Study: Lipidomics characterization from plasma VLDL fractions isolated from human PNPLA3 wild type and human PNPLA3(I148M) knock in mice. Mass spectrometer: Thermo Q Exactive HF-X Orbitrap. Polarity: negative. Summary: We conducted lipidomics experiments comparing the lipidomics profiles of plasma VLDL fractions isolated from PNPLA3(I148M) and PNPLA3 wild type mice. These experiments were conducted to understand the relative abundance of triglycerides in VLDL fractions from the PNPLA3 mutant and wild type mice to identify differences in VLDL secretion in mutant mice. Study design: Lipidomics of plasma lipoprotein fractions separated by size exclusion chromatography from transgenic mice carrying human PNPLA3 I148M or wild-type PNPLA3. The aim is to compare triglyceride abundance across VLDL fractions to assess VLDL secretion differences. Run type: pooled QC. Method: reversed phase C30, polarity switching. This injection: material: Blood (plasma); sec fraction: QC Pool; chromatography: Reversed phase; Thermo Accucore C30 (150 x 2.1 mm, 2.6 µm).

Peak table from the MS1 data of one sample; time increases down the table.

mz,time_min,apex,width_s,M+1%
552.430,12.71,2.4e4,34,-
606.478,12.73,4.8e4,42,-
669.854,12.73,2.3e4,214,-
578.446,12.74,5.3e4,45,-
840.622,12.74,2.8e4,23,-
503.426,12.74,2.3e4,46,-
553.426,12.74,2.2e4,33,-
309.171,12.74,2.2e4,30,-
577.442,12.75,2.2e4,31,-
506.443,12.75,2.0e4,56,-
590.483,12.76,3.9e4,44,-
532.459,12.77,2.9e4,46,-
657.476,12.79,2.9e4,42,-
576.431,12.79,2.1e4,38,-
486.423,12.79,2.0e4,117,-
873.567,12.80,5.5e4,22,-
839.620,12.80,4.8e4,22,-
887.588,12.80,2.3e4,20,-
704.467,12.80,2.2e4,30,-
403.093,12.80,2.1e4,22,-
537.432,12.80,2.1e4,56,-
742.632,12.81,4.1e4,23,-
780.568,12.81,2.2e4,26,-
634.509,12.81,3.0e4,29,55
680.870,12.81,2.2e4,58,-
549.411,12.81,2.2e4,50,-
490.281,12.81,2.1e4,15,-
560.491,12.81,2.1e4,34,-
940.551,12.83,3.8e4,21,56
743.635,12.83,2.2e4,66,-
580.461,12.83,2.1e4,48,-
618.514,12.84,2.9e4,44,-
629.444,12.84,2.9e4,35,-
659.438,12.84,2.8e4,41,53
703.465,12.85,3.7e4,42,-
675.434,12.85,3.0e4,42,-
791.544,12.86,3.4e4,18,-
807.586,12.88,5.8e4,20,-
302.596,12.90,2.1e4,5,-
582.843,12.90,2.0e4,8,-
249.970,12.91,3.6e4,10,-
249.044,12.91,3.4e4,10,-
248.988,12.91,4.0e4,4,-
603.827,12.91,2.2e4,5,-
248.902,12.92,3.5e4,14,-
248.899,12.93,2.7e4,23,-
294.982,12.93,2.1e4,6,-
581.529,12.94,5.0e4,31,-
214.524,12.97,2.5e4,16,-
299.044,13.01,2.7e4,18,-
582.531,13.01,2.3e4,25,-
298.046,13.02,3.8e4,21,-
241.063,13.05,2.8e4,14,-
315.058,13.06,2.6e4,15,-
923.583,13.07,5.9e4,20,39
937.604,13.07,2.1e4,22,-
302.598,13.07,2.1e4,18,-
359.084,13.08,4.7e4,18,-
227.005,13.09,2.2e4,139,-
209.067,13.10,3.3e4,17,-
990.567,13.10,2.9e4,21,-
283.086,13.11,2.5e4,14,-
211.046,13.13,4.1e4,22,-
280.983,13.13,3.0e4,553,-
510.865,13.13,2.0e4,80,-
881.611,13.14,3.0e4,20,-
501.909,13.16,2.2e4,107,-
246.093,13.23,2.2e4,76,-
248.961,13.24,5.9e4,4,-
584.533,13.24,2.2e4,51,-
538.836,13.24,2.2e4,100,-
524.819,13.25,2.3e4,79,-
544.448,13.25,2.1e4,22,-
531.463,13.27,3.3e4,83,-
341.306,13.27,2.1e4,59,-
371.066,13.27,2.1e4,58,-
900.586,13.28,2.3e4,19,-
680.870,13.28,2.1e4,117,-
552.430,13.31,2.6e4,44,-
581.457,13.32,2.2e4,52,-
528.833,13.32,2.1e4,184,-
913.604,13.33,2.9e4,23,68
675.434,13.34,3.2e4,42,-
589.488,13.34,2.3e4,35,-
715.613,13.35,3.9e4,25,-
742.632,13.35,3.5e4,34,-
967.570,13.35,3.2e4,18,-
840.621,13.35,2.9e4,36,-
300.979,13.35,2.2e4,130,-
577.442,13.36,2.2e4,22,-
629.444,13.37,3.2e4,40,-
823.624,13.37,2.1e4,17,-
309.171,13.38,2.3e4,62,-
742.540,13.39,5.4e4,20,-
657.476,13.39,2.9e4,37,-
966.567,13.40,4.4e4,21,-
839.619,13.42,4.2e4,30,-
504.428,13.43,2.2e4,39,-
549.411,13.44,2.5e4,47,-
560.491,13.44,2.5e4,42,-
476.904,13.44,2.2e4,14,-
743.541,13.45,3.1e4,22,-
731.496,13.45,2.5e4,40,55
553.426,13.46,2.4e4,47,-
302.601,13.47,2.2e4,13,-
748.615,13.47,2.1e4,50,-
665.860,13.47,2.1e4,159,-
562.451,13.49,3.7e4,39,-
703.465,13.49,3.6e4,41,-
214.526,13.49,3.0e4,9,-
248.993,13.50,2.2e4,4,-
676.436,13.50,2.1e4,26,-
688.797,13.53,2.6e4,90,-
532.459,13.54,3.0e4,47,-
455.438,13.54,2.7e4,61,-
646.546,13.54,2.6e4,35,-
249.970,13.54,5.6e4,17,-
578.446,13.55,5.4e4,45,-
646.909,13.55,2.1e4,72,-
818.592,13.58,2.6e4,25,66
248.904,13.58,4.7e4,14,-
479.447,13.61,2.3e4,158,-
597.937,13.62,2.2e4,62,-
599.934,13.66,2.1e4,85,-
667.857,13.67,2.7e4,104,-
688.472,13.69,2.3e4,40,-
501.945,13.70,2.2e4,142,-
858.615,13.72,3.4e4,23,-
659.438,13.74,3.3e4,39,-
577.442,13.74,2.2e4,23,-
548.959,13.77,2.8e4,50,-
550.956,13.77,2.4e4,41,-
684.803,13.78,2.1e4,36,-
687.469,13.82,4.0e4,40,-
868.608,13.90,2.3e4,25,-
285.065,13.95,3.6e4,18,-
225.025,13.99,5.4e4,18,-
791.601,13.99,2.1e4,21,-
750.545,13.99,5.3e4,19,51
359.084,13.99,3.9e4,16,-
298.047,14.01,3.3e4,16,-
790.597,14.03,3.2e4,21,-
209.067,14.08,2.1e4,15,-
562.974,14.20,2.2e4,62,-
704.810,14.23,2.3e4,130,-
629.444,14.27,2.5e4,33,-
651.844,14.27,2.0e4,79,-
830.648,14.28,2.8e4,21,-
383.190,14.28,2.3e4,41,-
799.566,14.28,2.2e4,19,-
752.560,14.29,5.1e4,18,52
840.618,14.29,3.3e4,26,-
355.158,14.29,2.7e4,40,-
702.582,14.29,2.3e4,30,66
685.589,14.31,3.2e4,22,-
621.876,14.31,2.6e4,92,-
503.426,14.32,2.8e4,89,-
604.462,14.33,2.0e4,25,-
703.465,14.36,4.1e4,35,-
675.434,14.40,3.0e4,35,-
743.533,14.40,2.1e4,32,-
803.629,14.41,3.4e4,25,53
715.501,14.44,3.4e4,35,-
657.476,14.44,3.2e4,35,-
731.496,14.44,2.8e4,39,-
688.472,14.44,2.5e4,39,-
310.902,14.47,2.3e4,75,-
759.527,14.47,2.2e4,22,-
249.970,14.51,4.3e4,12,-
593.495,14.51,2.2e4,29,-
807.596,14.52,2.3e4,23,-
704.467,14.52,2.1e4,44,-
501.909,14.52,2.0e4,48,-
243.160,14.56,2.2e4,17,-
588.522,14.56,2.0e4,9,-
507.437,14.56,2.6e4,72,-
861.593,14.56,2.5e4,43,-
728.561,14.57,3.1e4,17,-
636.470,14.58,2.3e4,30,-
524.819,14.59,2.1e4,29,-
806.592,14.59,4.6e4,26,-
510.865,14.59,2.4e4,45,-
458.913,14.59,2.3e4,142,-
635.518,14.60,2.1e4,50,-
560.491,14.62,2.4e4,45,-
608.439,14.62,2.1e4,22,-
834.615,14.64,4.9e4,22,-
900.596,14.64,2.7e4,23,-
506.443,14.65,2.5e4,88,-
662.540,14.65,2.2e4,29,-
615.503,14.67,2.1e4,31,-
557.479,14.67,2.4e4,72,-
610.562,14.69,3.6e4,24,-
723.535,14.71,2.4e4,19,58
626.548,14.72,2.9e4,22,-
830.648,14.72,2.7e4,27,-
455.438,14.76,2.2e4,42,-
829.646,14.77,5.0e4,25,-
285.065,14.77,3.6e4,17,-
300.980,14.80,2.1e4,40,-
225.025,14.81,5.6e4,17,-
359.084,14.84,2.3e4,20,-
298.047,14.86,2.3e4,15,-
211.046,14.87,3.7e4,17,-
209.067,14.87,2.1e4,17,-
597.937,15.05,2.3e4,36,-
258.901,15.06,2.3e4,40,-
858.624,15.08,3.0e4,37,-
843.660,15.13,3.3e4,27,-
657.476,15.13,3.0e4,30,-
731.497,15.16,3.1e4,36,-
660.440,15.19,2.1e4,33,-
383.190,15.20,2.2e4,41,-
460.910,15.23,2.7e4,61,-
845.598,15.26,2.3e4,38,-
675.434,15.27,2.5e4,36,-
802.577,15.28,3.0e4,16,-
703.465,15.29,4.8e4,32,-
212.911,15.32,5.0e4,52,-
748.616,15.33,2.3e4,11,-
562.451,15.35,4.2e4,34,-
629.444,15.35,2.3e4,33,-
489.927,15.36,2.4e4,147,-
716.504,15.37,2.3e4,31,-
733.457,15.37,2.2e4,36,-
208.961,15.38,3.8e4,210,-
761.488,15.39,2.2e4,13,-
535.470,15.40,2.0e4,72,-
636.470,15.42,2.1e4,35,-
569.459,15.43,2.7e4,35,-
685.507,15.44,2.4e4,30,-
704.467,15.46,2.3e4,34,-
557.848,15.46,2.2e4,44,-
544.449,15.46,2.3e4,47,-
743.532,15.46,2.2e4,31,-
574.495,15.46,2.2e4,11,-
665.467,15.47,2.2e4,29,-
227.005,15.48,2.3e4,69,-
431.030,15.52,2.1e4,44,-
559.493,15.56,2.9e4,206,-
595.568,15.56,2.1e4,20,-
804.592,15.57,4.4e4,18,-
805.595,15.59,2.9e4,15,-
285.065,15.61,3.9e4,18,-
778.576,15.61,2.7e4,14,-
300.980,15.61,2.5e4,30,-
209.067,15.61,2.0e4,8,-
298.047,15.62,2.1e4,17,-
211.046,15.65,3.7e4,17,-
359.084,15.65,2.9e4,15,-
662.860,15.65,2.1e4,20,-
514.285,15.66,3.0e4,110,-
341.306,15.66,2.2e4,67,-
225.025,15.67,5.9e4,16,-
283.264,15.68,2.7e4,114,-
288.936,15.68,3.3e4,172,-
362.941,15.69,2.2e4,13,-
249.970,15.70,4.3e4,15,-
250.118,15.71,2.3e4,5,-
547.413,15.72,2.4e4,105,-
535.510,15.72,2.1e4,26,-
548.959,15.73,2.0e4,4,-
269.212,15.74,2.2e4,52,-
557.479,15.75,2.3e4,24,-
455.438,15.75,2.1e4,26,-
243.110,15.76,2.3e4,15,-
748.617,15.76,2.0e4,7,-
580.462,15.78,3.5e4,33,-
473.939,15.78,2.6e4,123,-
855.676,15.78,2.2e4,10,-
743.595,15.79,2.4e4,39,-
628.543,15.79,2.2e4,44,-
532.460,15.80,2.3e4,25,-
248.904,15.80,2.1e4,8,-
503.427,15.80,2.1e4,4,-
349.875,15.80,2.0e4,9,-
703.593,15.80,4.3e4,13,-
854.673,15.80,3.6e4,16,-
781.596,15.80,3.1e4,17,-
606.478,15.81,5.8e4,33,-
731.620,15.81,4.8e4,39,-
926.667,15.81,3.8e4,20,-
545.506,15.83,2.3e4,29,-
860.686,15.83,2.2e4,14,-
827.598,15.83,5.6e4,15,-
588.523,15.83,2.1e4,11,-
925.664,15.84,5.7e4,22,-
674.578,15.84,2.1e4,3,-
693.652,15.85,3.7e4,18,45
537.432,15.85,3.1e4,74,-
660.440,15.86,2.1e4,7,-
581.420,15.87,2.1e4,8,-
780.592,15.87,5.6e4,17,-
828.601,15.87,3.5e4,13,-
581.457,15.87,3.3e4,56,-
721.586,15.87,2.3e4,85,-
732.499,15.87,2.2e4,14,-
539.468,15.87,2.1e4,14,-
704.595,15.87,2.1e4,9,-
553.483,15.87,2.1e4,12,-
609.449,15.89,2.4e4,14,-
686.800,15.89,2.2e4,7,-
496.869,15.90,2.2e4,4,-
648.845,15.90,2.1e4,14,-
659.437,15.90,4.8e4,28,-
600.854,15.90,2.1e4,107,-
299.149,15.91,2.3e4,44,-
570.888,15.91,2.3e4,11,-
716.503,15.91,2.2e4,18,-
704.467,15.92,2.6e4,23,-
710.648,15.92,2.4e4,27,-
503.428,15.92,2.1e4,15,-
533.472,15.93,5.9e4,116,-
533.909,15.93,2.3e4,13,-
539.487,15.93,2.2e4,14,-
310.902,15.94,2.3e4,18,-
533.435,15.94,2.8e4,87,-
479.447,15.94,2.2e4,62,-
674.578,15.95,2.2e4,4,-
602.527,15.95,2.1e4,8,-
604.462,15.95,2.1e4,7,-
759.527,15.96,2.1e4,14,-
544.449,15.97,2.7e4,50,-
371.066,15.97,2.1e4,22,-
589.489,15.97,3.6e4,43,-
446.999,15.97,2.6e4,171,-
226.007,15.97,2.2e4,5,-
468.916,15.97,2.1e4,20,-
524.907,15.97,2.1e4,14,-
703.465,15.98,4.0e4,30,-
560.491,15.98,2.6e4,98,-
249.048,15.99,3.2e4,8,-
577.442,15.99,2.9e4,87,-
743.533,15.99,2.4e4,28,-
501.415,15.99,2.2e4,7,-
447.064,16.00,2.4e4,18,-
861.592,16.00,2.3e4,33,-
302.598,16.01,2.4e4,15,-
620.529,16.01,2.2e4,11,-
598.550,16.01,2.1e4,11,-
602.851,16.01,2.4e4,5,-
705.426,16.02,2.5e4,19,-
685.507,16.02,2.2e4,25,-
573.538,16.02,2.1e4,5,-
248.902,16.04,3.8e4,21,-
657.476,16.05,4.4e4,21,-
302.985,16.05,2.1e4,9,-
581.420,16.05,2.1e4,7,-
593.451,16.05,2.7e4,7,-
660.440,16.05,2.2e4,49,-
300.979,16.05,2.1e4,11,-
458.391,16.05,2.1e4,6,-
540.509,16.06,2.5e4,32,-
675.435,16.06,2.3e4,24,-
833.667,16.07,4.4e4,22,-
829.662,16.07,2.6e4,15,-
648.845,16.07,2.0e4,3,-
828.659,16.09,4.7e4,11,-
756.592,16.09,3.1e4,16,-
547.413,16.09,2.1e4,16,-
594.938,16.10,2.1e4,9,-
309.171,16.10,2.1e4,18,-
525.452,16.10,2.1e4,24,-
588.523,16.10,2.1e4,10,-
567.870,16.10,2.0e4,10,-
899.648,16.11,3.4e4,20,53
639.593,16.12,2.7e4,40,-
527.451,16.12,2.6e4,33,-
630.559,16.12,2.2e4,9,-
688.797,16.13,2.1e4,11,-
698.818,16.13,2.0e4,36,-
585.511,16.14,2.7e4,66,-
557.461,16.16,2.2e4,6,-
507.478,16.18,3.4e4,125,-
280.946,16.18,2.4e4,45,-
653.609,16.19,2.3e4,5,-
637.591,16.20,4.4e4,18,-
285.065,16.20,3.4e4,16,-
225.025,16.21,5.1e4,13,-
497.485,16.21,3.3e4,139,-
298.047,16.21,2.4e4,12,-
310.902,16.23,2.3e4,7,-
359.084,16.25,2.8e4,13,-
431.031,16.25,2.5e4,37,-
239.074,16.27,2.4e4,34,-
638.594,16.27,2.4e4,17,-
612.565,16.27,2.3e4,31,-
594.938,16.28,2.6e4,27,-
674.579,16.28,2.2e4,5,-
535.469,16.29,2.3e4,30,-
643.535,16.31,2.1e4,3,-
615.556,16.34,2.5e4,43,56
299.149,16.35,2.4e4,34,-
468.916,16.35,2.0e4,9,-
521.494,16.36,4.3e4,138,-
524.907,16.36,2.1e4,8,-
302.598,16.36,2.1e4,5,-
214.546,16.37,2.2e4,14,-
501.909,16.37,2.1e4,7,-
525.452,16.41,2.2e4,6,-
